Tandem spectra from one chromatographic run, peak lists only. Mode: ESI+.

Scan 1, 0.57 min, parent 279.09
279.0934 31
256.8215 4
219.0569 6
178.0104 4
170.8721 4
149.0235 100
51.8952 4

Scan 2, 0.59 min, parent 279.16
219.0573 5
149.0234 100
57.0707 5

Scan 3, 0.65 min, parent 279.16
269.9012 5
241.2724 4
219.0565 5
149.9662 4
149.0233 100

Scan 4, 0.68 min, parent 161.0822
161.0822 100
134.0715 21
121.0635 32
120.0558 87
96.0446 30
95.0611 20
93.0452 70
79.0295 17
68.0501 44
54.0346 18

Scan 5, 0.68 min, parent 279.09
279.0937 34
226.2471 5
219.0576 10
149.0233 100
140.0449 6
71.0862 6

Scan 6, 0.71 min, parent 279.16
149.0233 100
141.0331 4
57.0702 5
50.9868 4

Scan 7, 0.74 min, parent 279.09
279.0931 24
153.0009 4
149.0233 100
111.8735 5
57.0705 4

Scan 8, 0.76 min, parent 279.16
150.0266 6
149.0233 100
78.0420 4

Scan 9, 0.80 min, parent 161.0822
161.0822 100
134.0713 15
121.0638 35
120.0559 81
119.0604 17
96.0447 23
95.0606 16
93.0451 56
68.0500 37
54.0345 9

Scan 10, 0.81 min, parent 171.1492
171.1493 100
89.0714 98
83.0859 23
72.0450 63
55.0549 6

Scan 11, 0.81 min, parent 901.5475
605.2387 13
573.2125 26
555.2030 8
546.2214 17
545.2180 100
535.2348 6
529.2231 24
518.2264 6
517.2231 25
499.2123 24

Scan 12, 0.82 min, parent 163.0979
163.0978 69
140.0820 6
136.0870 21
123.0800 7
122.0715 68
121.0764 4
121.0637 7
95.0608 9
81.0453 79
54.0346 100

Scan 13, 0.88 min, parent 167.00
157.0110 100
152.9304 18
143.9671 14
142.9669 55
139.0003 17
134.9198 72
116.9093 15
79.0218 47
78.0140 19
61.0114 30

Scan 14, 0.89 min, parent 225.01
165.0066 74
146.9957 12
137.0116 22
118.9251 10
90.9482 12
72.9377 10
71.9299 17
62.0191 100
61.0113 16
55.9351 10

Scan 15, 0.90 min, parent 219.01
219.0097 10
192.9621 55
178.9462 10
159.0065 100
158.0144 12
157.0109 53
152.9666 25
150.9511 37
134.9562 46
61.0114 26

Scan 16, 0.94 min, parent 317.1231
155.0702 100
137.0597 61
127.0390 15
119.0493 23
109.0651 11
109.0287 9
97.0288 17
91.0546 9
85.0289 72
69.0341 16

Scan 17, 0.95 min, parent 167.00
157.0110 100
152.9303 17
143.9670 12
142.9669 47
141.0161 18
139.0003 19
134.9198 60
116.9095 12
79.0217 32
61.0113 28

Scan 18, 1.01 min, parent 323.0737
323.0714 9
263.9412 21
246.9378 11
245.9309 9
244.9730 8
228.9284 24
185.0419 100
161.0208 32
64.9928 33
61.0110 7

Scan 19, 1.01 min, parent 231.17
214.1440 6
213.1597 12
131.1179 19
115.0949 4
114.0916 100
101.0601 4
85.9801 18
83.0496 3
61.0113 3
55.0550 5

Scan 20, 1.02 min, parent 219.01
219.0103 9
192.9623 48
174.9520 9
159.0065 100
158.0142 12
157.0110 62
152.9664 8
150.9512 14
134.9562 19
61.0113 21

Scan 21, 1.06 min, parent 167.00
157.0109 100
152.9302 14
143.9670 10
142.9669 40
141.0161 14
139.0003 17
134.9197 49
116.9093 9
79.0218 23
61.0113 27

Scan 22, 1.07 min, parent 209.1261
209.1259 87
203.9383 100
186.9277 17
185.9655 16
185.9278 38
184.9695 12
167.9540 18
121.0647 5
81.0704 11
61.0113 6

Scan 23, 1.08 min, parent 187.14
163.9400 10
142.9504 16
135.9451 5
128.9509 7
118.9427 6
114.0916 100
105.9351 9
88.0220 6
79.0218 8
55.9351 13

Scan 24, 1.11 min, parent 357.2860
357.2857 46
340.2587 32
339.2750 12
322.2484 11
244.2018 51
227.1752 100
209.1647 22
131.1179 32
114.0915 98
96.0812 14

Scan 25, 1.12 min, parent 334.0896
334.0892 38
307.0792 3
185.0420 43
145.0261 100
123.0445 6

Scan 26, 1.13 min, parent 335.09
335.0887 6
329.6673 5
327.0102 5
298.9661 5
293.1945 6
185.0424 38
146.0286 7
145.0260 100
123.0442 8
120.8920 5

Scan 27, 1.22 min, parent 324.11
324.1054 100
294.1789 8
263.9410 27
246.9382 32
245.9309 32
228.9281 39
154.1308 5
150.9507 7
61.0113 9
55.0259 5

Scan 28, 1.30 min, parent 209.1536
209.1534 20
203.9382 39
167.1429 65
151.1116 29
121.1013 72
109.1014 23
107.0857 31
83.0860 42
83.0496 100
55.0549 56

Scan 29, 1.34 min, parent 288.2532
288.2530 35
202.1800 19
184.1696 4
128.1072 4
123.1168 3
103.0947 3
102.0916 100
85.0653 5
69.0704 8
62.0607 13

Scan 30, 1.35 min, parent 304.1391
208.0966 17
184.0966 100
142.0862 92
127.0390 13
114.0915 18
109.0287 15
97.0287 50
85.0288 80
71.0861 12
69.0704 23

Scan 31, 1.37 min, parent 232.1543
214.1436 23
132.1020 17
115.0950 4
115.0755 3
114.0915 100
101.0602 5
96.0814 4
83.0496 2
69.0704 3
55.0549 5

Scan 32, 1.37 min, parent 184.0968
184.0970 24
138.0912 6
123.1168 7
107.0858 6
99.0444 31
97.0653 7
86.0241 17
71.0497 11
69.0705 100
60.0451 18

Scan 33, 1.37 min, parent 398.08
297.0289 7
283.0126 63
281.0363 5
280.1453 5
274.0333 7
273.0299 95
255.0184 100
192.0391 30
186.9565 6
169.9663 9

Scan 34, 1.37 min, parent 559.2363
559.2360 100
541.2253 1
427.1934 13
335.0940 13
275.0735 1
265.1299 1
258.9065 1
247.1305 9
84.0860 1
58.9457 1

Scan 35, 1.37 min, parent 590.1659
297.0779 7
279.0661 32
278.0598 100
257.0470 21
239.0360 14
212.0124 10
198.9686 8
167.1065 8
158.9738 10
123.0803 17

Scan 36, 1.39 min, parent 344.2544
327.2265 11
326.2438 14
244.2016 14
228.1592 12
227.1753 37
214.1437 3
131.1180 17
114.0916 100
96.0810 6
89.0602 6

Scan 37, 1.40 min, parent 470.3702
470.3699 51
453.3434 25
452.3594 22
357.2859 51
340.2588 45
322.2487 39
244.2019 50
227.1752 93
209.1647 47
114.0916 100

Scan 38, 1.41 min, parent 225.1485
183.1379 19
167.1066 13
165.0066 27
149.0961 36
123.0806 13
121.1013 15
109.0650 20
107.0858 30
99.0444 100
71.0498 16

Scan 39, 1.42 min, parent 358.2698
358.2697 15
341.2427 16
340.2592 10
245.1858 24
228.1593 55
227.1752 38
209.1650 9
132.1019 10
114.0916 100
96.0814 8

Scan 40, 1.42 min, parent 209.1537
203.9384 32
167.1430 33
163.1480 24
151.1116 20
121.1013 100
107.0859 28
95.0495 32
83.0860 25
83.0497 55
55.0550 29

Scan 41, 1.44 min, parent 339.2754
339.2751 100
322.2497 1
227.1753 13
226.1913 4
209.1650 7
131.1178 1
114.0915 34
113.1074 3
96.0811 13
79.0549 1

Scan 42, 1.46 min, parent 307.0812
243.0658 22
229.0499 27
215.0706 21
201.0545 65
191.0341 37
189.0545 76
173.0593 26
161.0598 100
147.0441 48
133.0648 21

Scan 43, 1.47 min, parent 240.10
240.1017 100
198.9941 2
180.9841 28
162.9735 32
102.9708 4
89.0603 1
84.9601 45
64.0023 7
62.0190 2
61.0111 1

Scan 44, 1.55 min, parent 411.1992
411.1994 100
289.7127 2
231.1358 7

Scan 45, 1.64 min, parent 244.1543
185.0063 5
166.9954 6
132.1020 15
115.0951 3
115.0759 1
114.0916 100
114.0636 1
113.0600 45
86.0686 2
85.0653 78

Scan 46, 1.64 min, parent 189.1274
189.1273 100
174.1038 10
171.1167 84
159.1167 15
156.0934 43
147.1168 26
147.0806 10
145.1010 20
144.9469 15
119.0857 17

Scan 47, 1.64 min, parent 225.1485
183.1379 19
167.1067 13
165.0067 20
149.0961 18
123.1170 11
123.0806 11
109.0651 17
107.0858 26
99.0444 100
71.0497 17

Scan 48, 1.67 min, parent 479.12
479.1213 46
451.1209 6
317.0846 100
234.9901 12
229.0682 7
152.0054 5
65.0335 38
61.0695 5

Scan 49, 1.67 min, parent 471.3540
471.3537 48
453.3434 37
358.2700 57
341.2426 39
340.2593 34
245.1859 50
228.1592 82
227.1751 55
209.1645 47
114.0915 100

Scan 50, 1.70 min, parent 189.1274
189.1273 100
174.1039 10
171.1167 88
159.1166 17
156.0932 37
147.1167 25
147.0811 9
145.1011 26
144.9473 14
119.0857 21

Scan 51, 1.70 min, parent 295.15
295.1511 100
235.9870 3
234.9881 73
225.8859 7
216.9781 12
174.9846 3
143.0940 2
79.0215 7
64.9077 9
61.0112 4

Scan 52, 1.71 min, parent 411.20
411.1979 100
393.1900 16
370.7403 3
292.2141 4
203.0522 4
93.0938 4

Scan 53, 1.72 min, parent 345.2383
327.2277 20
245.1854 14
229.1619 4
228.1592 59
227.1750 7
132.1020 14
115.0946 4
114.0915 100
96.0811 5
69.0704 4

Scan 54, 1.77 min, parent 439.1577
439.1568 100
416.2151 2
349.1236 2
307.1148 12
222.2727 2
97.0560 2
85.9963 2

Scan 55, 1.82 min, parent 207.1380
207.1379 86
189.1273 100
184.9693 62
159.1167 42
149.0961 43
147.1167 62
137.0961 51
135.0804 61
109.0650 74
95.0859 51

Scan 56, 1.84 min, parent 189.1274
189.1273 100
171.1167 52
156.0936 20
147.1166 23
147.0803 21
145.1010 31
144.9473 23
143.0854 18
119.0858 17
107.0858 17

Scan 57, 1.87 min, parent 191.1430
191.1431 100
173.1325 63
149.0962 31
147.1169 41
133.1013 64
131.0857 67
109.1015 68
107.0859 52
105.0703 49
93.0704 28

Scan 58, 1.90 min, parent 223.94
165.0544 10
165.0067 28
155.9747 11
137.0117 12
118.9250 9
90.9483 12
72.9377 10
71.9298 16
62.0191 100
55.9351 11

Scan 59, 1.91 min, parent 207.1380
207.1378 40
189.1275 19
184.9692 27
149.0960 28
147.1168 18
147.0803 17
123.1169 84
121.1013 16
109.1014 19
85.0288 100

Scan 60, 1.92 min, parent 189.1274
189.1273 100
174.1035 9
171.1167 70
159.1168 14
156.0932 29
147.1169 32
147.0803 10
145.1012 24
144.9472 13
119.0856 17

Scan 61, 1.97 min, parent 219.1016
219.1013 43
201.0908 41
189.0908 100
174.0675 49
159.0803 30
159.0065 20
157.0647 23
141.0697 16
131.0855 27
121.0649 46

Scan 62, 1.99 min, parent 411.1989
411.1984 100
398.7709 2
180.0602 2
139.9271 2
114.0918 4

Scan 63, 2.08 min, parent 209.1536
209.1531 12
203.9383 29
186.9267 9
185.9276 14
153.0910 41
133.1012 14
121.1013 10
109.0650 11
99.0444 28
95.0496 100

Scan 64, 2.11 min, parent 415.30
341.2416 5
245.1859 7
229.1627 6
228.1594 24
227.1752 5
132.1020 4
115.0950 11
114.0916 100
113.1077 3
96.0812 4

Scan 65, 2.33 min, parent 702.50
702.4965 100
668.4682 1
580.4974 1
554.0756 1
459.6773 1
404.2689 1
364.1473 1
209.7707 1
74.0307 1
51.0075 1

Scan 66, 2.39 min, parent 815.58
815.5804 100
743.9106 1
122.0745 1
114.9211 1

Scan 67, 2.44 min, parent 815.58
815.5804 100
767.5177 1
743.1820 1
496.6065 1
163.8820 1
74.9271 1

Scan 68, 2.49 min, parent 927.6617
927.6615 100
64.5152 2

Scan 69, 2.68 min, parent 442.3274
358.2687 4
341.2417 10
340.2583 4
245.1853 8
228.1589 32
227.1753 9
209.1646 5
132.1015 5
115.0947 4
114.0914 100

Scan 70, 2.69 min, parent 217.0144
217.0143 3
174.9852 3
157.0110 100
155.0704 3
139.0000 5
121.0650 11
111.0443 3
79.0217 3
65.0500 3
61.0113 13

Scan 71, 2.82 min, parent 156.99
133.9745 8
126.9553 9
125.0025 100
116.0052 7
115.9641 46
106.9921 91
97.0078 32
78.9974 18
74.9380 14
61.0112 6

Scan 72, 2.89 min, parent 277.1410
277.1403 100
216.9760 2
197.8916 2
123.0442 3
114.0912 4
112.9703 2
109.1020 2
78.9958 2
61.0113 3
60.9217 2

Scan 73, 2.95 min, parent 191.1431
191.1428 100
173.1323 57
147.1167 24
135.0803 52
133.1011 31
131.0855 41
121.1012 45
109.1014 70
107.0858 56
71.0497 29

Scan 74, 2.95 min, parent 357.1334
206.0823 2
175.0387 2
163.0758 3
137.0597 12
136.0473 2
135.0439 100
131.0493 15
72.0812 3
61.0112 3
51.0234 2

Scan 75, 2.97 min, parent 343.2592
245.1850 7
228.1591 19
227.1750 4
211.1809 3
135.0442 4
132.1019 7
115.0951 2
114.0915 100
113.1073 2
98.0968 11

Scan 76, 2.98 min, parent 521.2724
521.2712 100
503.2603 25
302.3643 3
293.1740 6
275.1615 7
269.0988 12
112.9567 3

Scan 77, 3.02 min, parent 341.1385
291.1014 63
276.0775 20
271.0963 44
270.0876 27
263.1061 37
239.0704 27
187.0755 25
175.0749 24
137.0595 100
114.0914 27

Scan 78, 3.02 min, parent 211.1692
187.9169 10
135.1167 35
113.0963 19
109.1013 12
107.0858 15
99.0443 100
95.0859 19
83.0859 11
71.0497 37
69.0703 10

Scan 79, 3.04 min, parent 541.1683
541.1681 100
403.2262 4
379.1147 45
185.0419 7
98.9671 3

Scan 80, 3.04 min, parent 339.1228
321.1122 17
303.1010 16
291.1007 14
289.0856 38
261.0905 16
175.0387 23
163.0752 55
137.0596 20
135.0440 37
131.0491 100

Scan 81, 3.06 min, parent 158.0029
146.9612 8
135.9452 15
128.9507 29
125.0025 97
115.9642 10
106.9922 100
97.0079 29
90.9480 6
78.9975 20
55.9351 23

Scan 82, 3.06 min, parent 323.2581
135.1169 28
135.0804 49
123.1167 61
121.1014 59
111.0807 62
109.1014 48
107.0855 31
95.0859 100
83.0859 25
81.0701 44

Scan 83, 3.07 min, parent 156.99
133.9745 12
126.9554 8
125.0025 100
115.9642 61
106.9922 89
97.0079 31
92.9484 7
78.9975 17
74.9380 22
53.9397 6

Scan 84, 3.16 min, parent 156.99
133.9745 11
126.9554 7
125.0025 100
116.0053 7
115.9642 65
106.9922 92
97.0079 31
92.9484 7
78.9975 18
74.9380 19

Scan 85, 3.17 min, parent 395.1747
395.1751 3
312.1195 3
311.1167 57
182.1537 20
99.1002 3
98.0967 100
96.0812 3
64.9997 2
64.9963 2
57.0705 3

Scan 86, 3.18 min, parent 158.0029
146.9611 9
135.9452 15
128.9507 31
125.0025 96
117.9595 6
115.9642 14
106.9922 100
97.0079 31
78.9975 20
55.9351 24

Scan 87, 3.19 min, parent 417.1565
417.1557 100
236.0095 3
182.1532 8
167.9219 2
98.0966 22
59.9411 2

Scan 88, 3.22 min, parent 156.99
133.9746 11
126.9554 8
125.0025 100
115.9642 54
106.9922 89
97.0079 30
92.9485 6
78.9975 17
74.9380 17
53.9398 6

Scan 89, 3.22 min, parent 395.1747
395.1731 2
312.1202 3
311.1168 52
294.0897 2
182.1538 17
99.1001 3
98.0967 100
96.0812 2
85.0652 2
57.0706 2

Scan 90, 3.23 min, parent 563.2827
563.2812 100
535.3394 7
464.2311 7
463.2299 31
394.4680 6
334.7609 7
293.1756 6
210.8306 5
192.0286 6
152.0451 6

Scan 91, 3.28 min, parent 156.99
133.9745 11
126.9553 7
125.0025 100
115.9642 61
106.9921 91
97.0079 32
92.9485 6
78.9975 17
74.9380 19
53.9398 6

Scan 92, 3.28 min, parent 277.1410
277.1409 100
253.8783 6
197.8907 6
107.0855 8
95.0857 8
87.0537 5
69.0704 6
61.0112 11

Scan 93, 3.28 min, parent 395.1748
395.1756 2
329.1977 1
312.1194 3
311.1167 53
294.0906 3
182.1537 17
99.1000 2
98.0967 100
96.0811 3
85.0650 1

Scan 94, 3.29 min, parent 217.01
199.0037 3
174.9846 6
159.1167 3
157.0109 100
155.0697 3
139.0004 6
121.0648 13
79.0216 3
64.9002 4
61.0112 14

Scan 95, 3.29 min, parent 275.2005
275.2001 100
147.1166 63
145.1012 36
133.1011 87
119.0854 67
107.0857 41
105.0703 75
95.0857 38
91.0544 56
81.0703 46

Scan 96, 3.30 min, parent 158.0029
146.9612 7
135.9452 14
128.9507 27
125.0025 97
117.9595 5
115.9642 12
106.9922 100
97.0079 32
78.9975 19
55.9351 21

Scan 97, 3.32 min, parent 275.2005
275.2000 66
147.1168 54
133.1012 100
119.0856 63
107.0857 38
105.0701 83
93.0702 32
91.0545 36
81.0704 43
67.0548 30

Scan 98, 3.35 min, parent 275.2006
275.2001 69
147.1167 52
133.1012 100
119.0856 71
107.0858 30
105.0702 63
95.0858 29
93.0702 30
91.0546 40
81.0703 38

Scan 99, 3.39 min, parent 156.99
133.9745 11
126.9554 7
125.0026 100
115.9643 56
106.9922 88
97.0079 29
92.9484 6
78.9975 17
74.9381 21
53.9398 5

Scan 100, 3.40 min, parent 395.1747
395.1743 2
312.1198 4
311.1167 52
294.0884 3
293.1061 1
182.1537 16
99.1001 1
98.0968 100
85.0651 1

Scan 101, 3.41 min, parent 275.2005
275.2001 79
147.1168 85
133.1009 100
119.0859 70
107.0857 30
105.0700 64
95.0861 31
93.0703 34
91.0546 47
81.0703 44

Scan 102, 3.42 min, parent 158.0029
146.9611 7
135.9453 13
128.9507 25
125.0025 98
117.9595 6
115.9642 13
106.9922 100
97.0079 28
78.9975 19
55.9351 22

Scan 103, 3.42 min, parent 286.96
235.8949 3
224.9656 13
162.9733 18
160.9764 43
145.1002 3
124.9998 55
121.0648 6
98.9844 100
64.9972 38
63.0002 95

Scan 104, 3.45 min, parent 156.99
133.9745 11
126.9556 7
125.0025 100
115.9642 64
106.9922 88
97.0079 31
92.9485 6
78.9975 17
74.9380 20
53.9398 5

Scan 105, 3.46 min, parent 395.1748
395.1749 1
312.1189 4
311.1166 57
182.1538 13
99.1001 3
98.0967 100
96.0811 3
85.0652 2
63.9911 5
63.9872 9

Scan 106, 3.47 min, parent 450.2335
433.2058 6
389.1806 3
261.1328 2
217.1071 15
173.0807 28
156.0741 2
155.0702 100
127.0755 5
111.0441 13
83.0496 2

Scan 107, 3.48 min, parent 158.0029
146.9613 7
135.9453 13
128.9508 26
125.0026 92
117.9596 6
115.9643 13
106.9922 100
97.0079 29
78.9975 20
55.9351 21

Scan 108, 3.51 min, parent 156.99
133.9745 12
126.9554 7
125.0026 100
115.9642 69
106.9922 88
97.0079 33
92.9485 7
78.9975 17
74.9381 21
53.9398 5

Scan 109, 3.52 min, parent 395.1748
395.1730 2
312.1210 3
311.1167 47
294.0902 4
214.0278 1
182.1537 14
99.1000 2
98.0967 100
96.0810 2
57.0706 1

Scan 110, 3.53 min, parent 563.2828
563.2828 100
463.2842 3
463.2299 26
311.1088 10
293.1720 13
89.0599 3
50.9193 2

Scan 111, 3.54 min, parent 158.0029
146.9612 6
135.9452 13
128.9507 26
125.0025 98
117.9595 7
115.9641 13
106.9921 100
97.0079 31
78.9975 19
55.9351 20

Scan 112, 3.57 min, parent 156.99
133.9745 13
126.9554 7
125.0025 100
115.9641 79
106.9921 93
97.0079 32
92.9484 7
78.9975 17
74.9380 24
53.9397 5

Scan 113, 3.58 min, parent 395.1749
395.1715 1
312.1192 2
311.1168 52
294.0901 2
182.1539 15
99.1000 3
98.0967 100
85.0654 1
81.0703 1
57.0706 3

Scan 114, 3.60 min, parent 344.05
344.0523 12
330.0366 91
329.0290 21
315.0131 11
314.0419 5
313.0339 100
301.0339 13
286.0107 11
285.0391 11
269.0078 7

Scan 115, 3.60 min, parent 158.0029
146.9612 6
135.9453 12
128.9508 25
125.0026 98
117.9596 6
115.9642 12
106.9922 100
97.0079 31
78.9975 20
55.9351 22

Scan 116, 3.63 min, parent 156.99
133.9746 12
126.9554 6
125.0026 100
115.9642 71
106.9922 89
97.0079 31
92.9485 7
78.9975 16
74.9381 22
53.9398 5

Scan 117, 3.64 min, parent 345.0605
345.0599 74
331.0392 8
330.0763 3
330.0365 98
329.0281 6
315.0125 14
314.0370 11
313.0338 100
301.0331 3
285.0382 15

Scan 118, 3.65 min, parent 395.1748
395.1741 2
329.1957 1
312.1203 2
311.1166 52
294.0916 2
182.1536 15
99.0999 2
98.0967 100
96.0811 2
79.0212 1

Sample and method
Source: Euphorbiaceae
Mass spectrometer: Q-Exactive Plus
Preparation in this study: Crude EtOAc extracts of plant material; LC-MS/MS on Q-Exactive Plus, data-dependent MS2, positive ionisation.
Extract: ethyl acetate
Setting: New Caledonia
Method: Q-Exactive Plus, ddMS2, positive mode
Material: plant crude extract
Study: New Caledonian Euphorbiaceae part2
